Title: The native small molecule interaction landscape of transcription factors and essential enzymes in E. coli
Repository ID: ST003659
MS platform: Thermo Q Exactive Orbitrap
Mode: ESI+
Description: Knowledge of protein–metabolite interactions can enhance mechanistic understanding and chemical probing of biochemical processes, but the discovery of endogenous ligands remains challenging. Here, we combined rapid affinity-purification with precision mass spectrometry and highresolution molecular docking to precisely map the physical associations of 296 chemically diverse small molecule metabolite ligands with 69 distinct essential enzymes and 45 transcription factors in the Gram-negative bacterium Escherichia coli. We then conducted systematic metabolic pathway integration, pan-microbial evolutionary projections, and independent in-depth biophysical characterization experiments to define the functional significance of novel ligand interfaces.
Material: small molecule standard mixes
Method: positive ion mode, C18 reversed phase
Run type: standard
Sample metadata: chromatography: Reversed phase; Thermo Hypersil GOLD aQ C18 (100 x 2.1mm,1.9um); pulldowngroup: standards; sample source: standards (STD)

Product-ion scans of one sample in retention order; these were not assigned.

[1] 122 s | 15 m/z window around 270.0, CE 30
- vs (60-100%): 218.868,226.893
- s (25-60%): 51.941,55.935,180.888,208.883,219.875,236.878,254.888,264.913
- m (5-25%): 57.071,72.938,197.891,213.886,215.902,224.926,225.885,230.073,246.902,253.881,264.872,269.875

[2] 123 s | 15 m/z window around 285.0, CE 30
- vs (60-100%): 208.883,218.868,224.927,226.893,274.909
- s (25-60%): 51.941,55.935,72.938,89.060,146.060,219.874,220.884,236.878,245.985,253.881,254.888,264.873,282.882,283.263,284.894,284.930
- m (5-25%): 276.874

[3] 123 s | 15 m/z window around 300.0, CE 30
- vs (60-100%): 226.894
- s (25-60%): 51.941,208.883,218.868,219.874,220.886,224.927,225.886,236.878,254.888,268.904,274.911,276.874
- m (5-25%): 55.935,72.938,132.959,180.888,213.886,258.864,264.873,281.912,282.884

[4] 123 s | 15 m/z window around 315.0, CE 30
- vs (60-100%): 226.893,256.090,313.148
- s (25-60%): 51.941,55.935,77.042,84.081,91.058,93.037,178.946,196.956,208.883,218.869,254.888,314.151
- m (5-25%): 61.011,72.938,79.022,150.951,224.926,236.878,282.883

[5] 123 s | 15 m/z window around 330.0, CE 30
- vs (60-100%): 136.062,182.096
- s (25-60%): 93.037,226.893,314.867,328.239
- m (5-25%): 51.941,72.081,81.034,134.956,147.149,150.951,152.967,167.073,178.945,196.957,224.927,236.878,254.889,264.873,282.883,328.901

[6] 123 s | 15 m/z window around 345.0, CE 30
- vs (60-100%): 77.042,91.058,93.037,329.323
- m (5-25%): 51.941,55.935,59.032,61.011,69.071,71.086,72.938,73.047,75.027,79.021,95.016,97.102,105.073,119.088,136.061,226.894,330.325,343.340

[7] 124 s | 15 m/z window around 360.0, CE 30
- vs (60-100%): 51.941,226.893,336.802
- s (25-60%): 55.935,72.938,197.891,208.883,215.902,254.889,286.871,287.833,296.856,297.818,308.807,314.817,318.792,326.817,352.846,355.819
- m (5-25%): 70.066,236.876,314.868

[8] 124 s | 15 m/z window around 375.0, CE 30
- vs (60-100%): 51.941,226.893,352.847
- s (25-60%): 55.935,89.060,90.948,91.057,91.755,161.567,208.884,215.901,224.927,254.888,264.872,282.883,334.837,336.800,362.874,363.869,366.077
- m (5-25%): 204.996,219.876

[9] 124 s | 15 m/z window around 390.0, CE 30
- vs (60-100%): 149.023
- s (25-60%): 51.941
- m (5-25%): 57.071,69.070,71.086,72.938,79.022,81.034,84.960,91.762,167.033,196.956,208.882,219.875,224.928,226.893,308.809,321.818,333.820,352.849,373.818,374.839

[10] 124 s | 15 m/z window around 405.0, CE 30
- vs (60-100%): 191.118,226.894,308.809,336.801
- s (25-60%): 51.941,91.754,208.884,280.816,297.817,314.819,326.819,352.847,354.814
- m (5-25%): 55.935,57.071,70.066,82.706,121.810,166.769,199.067,233.709,296.805

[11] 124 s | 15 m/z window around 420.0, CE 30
- vs (60-100%): 71.086,149.023
- s (25-60%): 57.071,85.102
- m (5-25%): 54.597,59.973,76.779,117.834,127.148,147.437,180.887,221.683,226.893,279.792,336.806,351.901

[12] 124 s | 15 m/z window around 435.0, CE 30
- vs (60-100%): 51.941,57.071,81.034,86.097,219.875
- s (25-60%): 65.601,66.660,66.824,66.943,76.061,104.149,181.775,215.953
